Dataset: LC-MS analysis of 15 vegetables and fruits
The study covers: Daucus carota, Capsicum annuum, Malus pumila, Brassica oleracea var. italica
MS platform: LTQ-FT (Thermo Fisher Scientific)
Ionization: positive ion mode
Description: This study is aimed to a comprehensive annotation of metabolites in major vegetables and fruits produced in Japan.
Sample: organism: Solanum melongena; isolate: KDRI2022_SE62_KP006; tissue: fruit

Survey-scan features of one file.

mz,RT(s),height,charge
331.164,1756,2.2e5,-
427.170,1760,3.2e5,1
462.232,1764,9.5e5,1
428.249,1764,2.4e5,-
529.181,1797,4.7e5,1
531.316,1802,1.9e6,1
266.162,1802,1.2e6,2
1000.349,1806,1.7e5,-
544.260,1811,3.7e5,1
529.181,1823,3.8e5,1
220.118,1823,1.8e5,-
462.105,1827,2.8e5,-
529.301,1827,2.2e5,1
838.294,1827,1.6e5,-
251.138,1838,1.5e7,1
501.269,1838,4.3e6,1
163.039,1838,1.7e5,-
673.218,1838,1.7e5,-
417.234,1846,3.4e5,1
250.131,1871,2.3e5,2
579.779,1871,1.9e5,-
603.217,1876,2.0e6,1
729.828,1876,1.6e5,-
235.144,1883,7.7e5,1
570.301,1888,3.8e5,1
336.165,1896,1.7e5,1
724.362,1930,4.0e5,-
390.167,1946,4.3e5,2
502.254,1946,3.1e5,1
603.218,1951,1.6e6,1
572.292,1956,1.2e6,1
617.234,1956,2.0e5,1
739.329,1961,4.3e5,3
1108.491,1961,2.3e5,2
447.208,1961,1.8e5,-
465.102,1965,4.0e5,1
265.154,1965,2.1e5,1
298.097,1968,6.4e5,1
515.118,1968,1.9e5,1
707.181,1972,3.6e6,1
611.160,1972,9.8e5,1
724.208,1972,7.9e5,1
533.129,1972,1.6e5,1
660.170,1976,9.5e5,1
448.193,1981,3.9e5,1
345.118,1998,2.0e5,1
235.144,2002,9.8e5,1
579.254,2002,3.1e5,1
355.102,2005,1.7e5,1
601.202,2009,1.8e5,-
276.107,2014,1.9e5,-
707.181,2019,1.5e6,1
517.154,2019,4.8e5,1
724.207,2019,4.2e5,1
636.312,2019,1.9e5,1
617.233,2024,3.7e5,1
597.324,2024,2.0e5,1
721.243,2031,4.6e5,1
911.268,2036,1.2e6,1
480.196,2036,1.7e5,-
205.097,2041,4.3e6,1
409.186,2041,1.3e6,1
615.253,2041,7.2e5,1
188.070,2041,6.7e5,1
246.123,2041,3.5e5,-
601.201,2049,5.4e5,1
707.180,2058,1.1e6,1
649.296,2058,1.9e5,-
724.207,2058,1.8e5,1
796.395,2067,4.7e5,-
796.646,2067,4.4e5,-
185.165,2072,2.7e5,1
207.149,2076,2.6e5,1
265.154,2079,4.7e6,1
529.301,2079,5.8e5,1
471.296,2079,1.5e5,-
692.832,2086,2.4e5,2
603.218,2091,2.7e6,1
617.234,2091,1.5e5,-
482.297,2102,3.1e5,1
868.404,2102,2.6e5,2
295.165,2102,2.6e5,-
840.318,2107,2.5e5,1
601.203,2111,5.1e5,1
707.182,2115,4.4e5,1
319.151,2120,8.8e5,1
533.810,2120,5.3e5,2
829.194,2125,7.6e6,1
829.394,2125,6.7e6,1
828.994,2125,6.1e6,1
829.595,2125,5.2e6,1
691.164,2125,4.2e6,3
690.997,2125,3.3e6,3
829.795,2125,3.1e6,-
828.794,2125,2.7e6,-
1036.243,2125,2.1e6,2
1035.991,2125,1.7e6,2
690.830,2125,1.6e6,1
1035.741,2125,7.6e5,-
826.340,2143,5.9e5,1
474.201,2143,2.3e5,-
673.219,2143,1.8e5,-
474.259,2147,5.0e7,1
603.218,2147,1.3e6,1
327.201,2173,3.2e5,1
918.266,2173,2.9e5,1
936.275,2173,2.3e5,1
372.259,2173,1.9e5,1
344.228,2173,1.9e5,-
472.244,2177,6.9e5,1
748.367,2181,2.7e5,-
710.408,2190,2.9e5,1
649.373,2190,2.4e5,-
406.164,2190,2.0e5,1
935.245,2196,1.3e6,1
528.302,2201,2.5e5,-
824.322,2201,1.8e5,1
487.192,2210,2.8e5,1
568.309,2210,2.5e5,-
919.249,2214,1.6e5,1
951.238,2214,1.5e5,1
472.244,2226,1.5e7,1
1132.579,2226,2.5e5,-
603.218,2226,1.8e5,1
428.155,2229,2.6e5,1
912.212,2229,2.3e5,-
736.158,2229,1.8e5,2
726.224,2232,4.2e5,-
355.102,2237,3.6e7,1
372.128,2237,5.9e5,1
709.196,2237,4.2e5,1
517.133,2237,1.9e5,-
400.160,2241,1.5e6,1
707.182,2241,7.0e5,1
504.270,2246,4.3e5,1
727.228,2246,1.7e5,-
559.110,2246,1.6e5,-
474.259,2254,2.0e5,1
513.102,2254,1.8e5,1
721.197,2257,3.6e5,1
371.227,2262,2.2e5,1
388.254,2262,2.1e5,-
675.319,2267,1.1e6,1
603.219,2267,6.6e5,1
953.254,2267,1.5e5,1
423.179,2272,6.1e5,1
458.264,2277,3.0e5,-
470.228,2292,4.0e6,1
746.388,2292,2.4e5,2
502.255,2301,1.9e5,1
707.182,2310,4.1e6,1
724.208,2310,5.1e5,1
472.244,2317,4.3e5,1
533.129,2317,2.1e5,1
689.336,2322,2.8e5,-
515.118,2322,1.6e5,1
919.938,2333,1.8e5,-
919.247,2336,7.1e7,1
1387.385,2336,6.9e5,2
919.043,2336,5.5e5,-
918.917,2336,2.5e5,-
919.571,2336,2.3e5,-
677.018,2336,2.3e5,-
673.219,2336,1.9e5,-
612.643,2336,1.7e5,-
750.199,2336,1.5e5,-
747.087,2336,1.5e5,-
917.239,2339,2.2e5,-
954.289,2342,2.6e5,1
1104.921,2342,2.3e5,-
936.277,2350,1.7e5,-
918.268,2353,1.5e6,-
387.201,2357,8.6e5,1
710.409,2357,2.0e5,-
441.102,2361,9.9e5,1
423.092,2361,2.0e5,1
499.256,2365,1.7e5,1
705.166,2368,5.8e5,1
949.262,2372,1.5e6,1
981.987,2372,1.6e5,-
456.249,2375,3.4e5,1
937.260,2378,7.5e6,1
775.209,2378,6.0e5,1
293.102,2378,2.5e5,1
473.165,2378,1.8e5,-
442.171,2382,1.7e5,1
1155.368,2394,3.1e5,1
897.105,2399,1.8e5,-
695.365,2403,9.8e6,1
348.687,2403,3.8e5,-
903.254,2410,2.4e5,1
665.822,2410,1.7e5,2
627.155,2415,1.6e6,1
409.139,2419,4.3e5,-
1069.025,2424,1.7e6,3
406.113,2424,1.1e6,1
900.495,2429,2.2e6,1
770.720,2429,6.1e5,-
592.384,2429,4.3e5,1
738.442,2429,3.5e5,1
